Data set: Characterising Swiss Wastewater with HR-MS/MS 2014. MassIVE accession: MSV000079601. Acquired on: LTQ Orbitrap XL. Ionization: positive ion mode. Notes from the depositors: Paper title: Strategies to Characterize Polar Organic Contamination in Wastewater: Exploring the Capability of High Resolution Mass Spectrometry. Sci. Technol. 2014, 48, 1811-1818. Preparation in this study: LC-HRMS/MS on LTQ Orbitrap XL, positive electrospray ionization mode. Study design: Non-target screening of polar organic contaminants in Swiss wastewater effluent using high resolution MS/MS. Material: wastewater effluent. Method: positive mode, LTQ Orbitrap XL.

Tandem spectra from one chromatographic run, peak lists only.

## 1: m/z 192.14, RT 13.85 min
strong (>30%): 174.0383
medium (5-30%): 155.9770 118.8912 160.0049
weak (<5%): 115.9996 135.8474 174.9873

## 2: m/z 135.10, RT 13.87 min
strong (>30%): 102.9136 107.0091 116.8767
medium (5-30%): 89.8922 88.9165 78.8784

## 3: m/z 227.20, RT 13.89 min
strong (>30%): 208.9953 196.0321 169.9240
medium (5-30%): 194.9000 158.8928 171.0014 191.1099 185.0310 199.0443 181.1037 127.0761
weak (<5%): 125.0036 211.9943 168.1012 156.8790 134.9604 184.0545 109.1043 149.1208 153.0481 167.0291 111.0271 209.9609 197.8111 136.9516 168.9987 151.0652 120.8989

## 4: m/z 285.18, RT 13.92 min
strong (>30%): 267.0153 222.8936 160.9140
medium (5-30%): 124.8775 253.0514 257.1287 186.9949 225.0253 242.0652 228.9086 239.0788 226.8912 243.0563 171.0772 252.2104 210.9304 182.8840 248.9262 197.1515 215.1112 222.2473 146.9990 255.0329 267.9707 241.1732
weak (<5%): 265.0193 240.2119 270.1370

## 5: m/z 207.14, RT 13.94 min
strong (>30%): 189.0107 136.9167 150.9463 132.8690
medium (5-30%): 147.0063 88.9807 144.9979 135.0240 165.0117 174.9600 118.8976 178.8724 161.0583 149.0567 108.9932 122.9209
weak (<5%): 128.9869 130.9995 106.9136 192.0463 111.0271 191.0113 105.0989 163.0487 120.9744 162.0899 92.9818 71.9688

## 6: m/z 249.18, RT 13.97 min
strong (>30%): 230.9956
medium (5-30%): 193.0140 189.0232 202.9859 146.9998
weak (<5%): 204.9921 191.0390 175.0505 233.1853 207.0319 161.0346 164.9414 172.9784 217.0143 221.1010 150.9222 179.0688

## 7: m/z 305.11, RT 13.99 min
strong (>30%): 258.9542 287.1160
medium (5-30%): 276.8694
weak (<5%): 199.1507 261.0220 249.1315 272.9701 124.9612 181.0264 290.0124 243.1821 259.7195 288.1048 261.8608

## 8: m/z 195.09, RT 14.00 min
strong (>30%): 176.9468 137.9121
medium (5-30%): 162.8852 132.9413 134.9173 149.0691 167.0580 120.9139 150.8052 97.0549 136.8271 152.9912 164.9694
weak (<5%): 180.0762 122.9545 111.0840 177.8934 94.9866 135.8588 109.0446 82.9880

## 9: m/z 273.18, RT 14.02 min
strong (>30%): 255.0160 225.1094
medium (5-30%): 199.0258 227.0291 242.0662 213.1866 241.0812 187.1000 245.2653 185.0721
weak (<5%): 187.9645 231.0614 237.0051 243.1698 197.0535 215.0409 211.0741 98.9477 229.2351 179.9954 167.0742 181.1264 97.8777 224.1483

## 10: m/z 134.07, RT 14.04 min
strong (>30%): 101.8931
medium (5-30%): 115.9729 89.0018 100.9479 98.0361
weak (<5%): 87.9167

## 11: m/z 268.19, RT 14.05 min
strong (>30%): 249.9918 136.0003 226.0513 170.9524 253.1321 240.0579 176.1457 163.9074 250.8928
medium (5-30%): 224.9139 191.1598 235.9510 195.0158 185.1489 221.9321 123.9419 211.1092 197.1492 143.9851 218.0650 237.9151 117.0127 182.9956 128.0525 210.1166 223.2642 239.1277 102.1154

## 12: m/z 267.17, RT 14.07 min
strong (>30%): 248.9744
medium (5-30%): 217.0717 239.1550 235.0335 225.1201 231.0708 210.8467 207.0842 220.0980 208.8903 223.1101 189.2020 181.8820 135.1094 221.0852 149.0428 224.0330 239.9248 165.0828 182.9786 155.0337 161.0860 237.0086 132.9563
weak (<5%): 197.1464 251.8778 147.0454 189.9595

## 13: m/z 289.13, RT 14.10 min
strong (>30%): 271.0696 232.9702
medium (5-30%): 228.9893 224.9274 243.1222 257.0114 202.9664 173.0693 261.1516 133.0423 247.1120 220.7467 231.0995 244.9888 204.0954 260.1083 161.0280 215.0488 177.0283 130.9506 217.0023 187.1220 200.9936 189.0725 253.2539 230.1580 148.8257
weak (<5%): 134.8862

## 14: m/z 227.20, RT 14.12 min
strong (>30%): 208.9128 169.9315 195.9724 195.0246 191.1001
medium (5-30%): 158.9438 185.0738 126.9758 149.0483 171.0122 184.1721 182.9590 167.0146 156.8601 164.8554 122.8771 180.9784 199.0137
weak (<5%): 125.0760 210.0688 134.9771 145.0433 167.9807 100.0114 173.2121 146.9797 211.9760 121.1484

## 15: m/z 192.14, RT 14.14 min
strong (>30%): 173.9722
medium (5-30%): 118.9687 155.9893 174.8429
weak (<5%): 159.9342 164.0728 115.9474 138.0794

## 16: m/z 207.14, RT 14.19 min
strong (>30%): 188.9535 136.9039
medium (5-30%): 150.9906 132.9400 147.0159 118.9363 164.8755 161.0585 89.0011 174.8158 145.0233 108.9850
weak (<5%): 94.9747 135.1227 122.9466 148.9776 93.0089 191.9166 106.9974

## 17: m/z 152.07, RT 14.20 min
strong (>30%): 134.9150 133.8453
medium (5-30%): 110.0094 119.9593 88.8858 117.0945 104.0002 106.8717 93.9507
weak (<5%): 123.0000 97.0000

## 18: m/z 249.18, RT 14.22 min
strong (>30%): 231.0749
medium (5-30%): 160.9339 189.0752 203.0522 176.0109 191.0797 193.0178 133.0745 220.9154 186.8506 204.9386 212.9244 174.9487 217.1572 233.0442
weak (<5%): 173.1472 233.9270 151.0019 164.0360 146.9947 207.2402 179.1178 118.9414

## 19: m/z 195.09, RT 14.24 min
strong (>30%): 177.0017 137.9476
medium (5-30%): 88.9707 162.8981 132.9440 148.9792 135.0324 110.9186 136.0169 166.9848 124.9679 153.0524 150.9202 136.9482
weak (<5%): 120.9950 96.9071 106.9867 122.9875 179.1892 159.0386 178.0540 110.1075 94.8718

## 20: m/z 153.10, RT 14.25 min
strong (>30%): 134.9290 121.0520 135.9942
medium (5-30%): 94.8958 110.9136 93.0778

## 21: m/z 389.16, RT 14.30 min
strong (>30%): 371.0853 353.9690 371.8885 343.1140
medium (5-30%): 304.9537 276.2112 353.1413 357.4333
weak (<5%): 359.0423 360.8056 335.3044 324.9127 283.0777

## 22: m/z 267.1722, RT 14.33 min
strong (>30%): 210.8162
medium (5-30%): 249.1217
weak (<5%): 209.0993 239.0381

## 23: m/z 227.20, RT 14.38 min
strong (>30%): 209.0004 169.9689 195.9887 195.0015
medium (5-30%): 191.0845 184.9791 183.9948 126.9285 109.0032 157.1112 169.0255 212.1796 182.9546 171.1019 166.9243
weak (<5%): 181.0417 138.9602 135.0076 199.0914 120.8399 163.0848 165.0693 128.8966 149.0189 125.0238 209.8013 100.1163

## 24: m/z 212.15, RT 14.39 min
strong (>30%): 170.0374 194.0888 125.8972
medium (5-30%): 183.8990 166.1123 194.8632 180.0492 155.9979 169.0456 140.9070 86.0908 176.0247
weak (<5%): 141.9086 100.0895 197.2157 152.1587 162.9539 153.8353 112.1181 105.9452 150.1237 130.0429 105.0775 155.0290 153.0518 178.9502 136.0322 108.9463

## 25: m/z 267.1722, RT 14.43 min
strong (>30%): 211.9572 210.9838
medium (5-30%): 250.0396 226.0056 183.1572 156.0354 239.9695 171.1124 251.0495
weak (<5%): 253.1236 225.0773 124.0400 115.9933 236.0782

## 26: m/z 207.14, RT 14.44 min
strong (>30%): 189.0021 150.8829 136.9460 132.9591
medium (5-30%): 175.0201 88.9063 146.9971 118.8665 129.0106 71.9460 145.0291 164.9034 161.0109 191.8102 179.1305 149.0017 108.8676
weak (<5%): 106.9693 122.9540 83.0643 132.0265 72.9080 131.0742 189.8870 163.1347 134.9206 162.1236 94.9724

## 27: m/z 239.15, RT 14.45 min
strong (>30%): 221.0562 206.8149 182.0174 210.9338 132.9190 90.9460 197.0184
medium (5-30%): 88.9300 195.0574 183.1864 77.9385 160.9624 155.0625 224.2314 119.0725 149.9772 147.1465 136.9566 171.0838 145.1609 150.9341 122.9350 164.9824 168.8755 192.0933 209.1352 202.9496
weak (<5%): 176.9873

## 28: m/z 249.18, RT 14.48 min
strong (>30%): 231.0318
medium (5-30%): 189.1119 193.0874 186.9551 176.0071 205.0699 133.0322 160.9694 159.9072 203.0910 212.9461 136.8398 221.1558
weak (<5%): 191.0255 135.1131 234.0185 207.2167 147.1063 151.0917 174.9765 117.9122 233.1067 178.9439 173.1485 165.0189

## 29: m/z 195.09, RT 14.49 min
strong (>30%): 137.8382 177.0330
medium (5-30%): 88.9143 132.9848 162.8437 150.8438 149.0198 134.9832 166.8781 137.1268 120.9611 124.9282 97.0313 153.0730
weak (<5%): 164.9465 107.0065 138.9636 109.1171 103.1243 179.1143 110.9656

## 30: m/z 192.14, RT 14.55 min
strong (>30%): 174.0271
medium (5-30%): 118.9068 156.0432 115.9283 174.8170
weak (<5%): 97.8753 159.8526
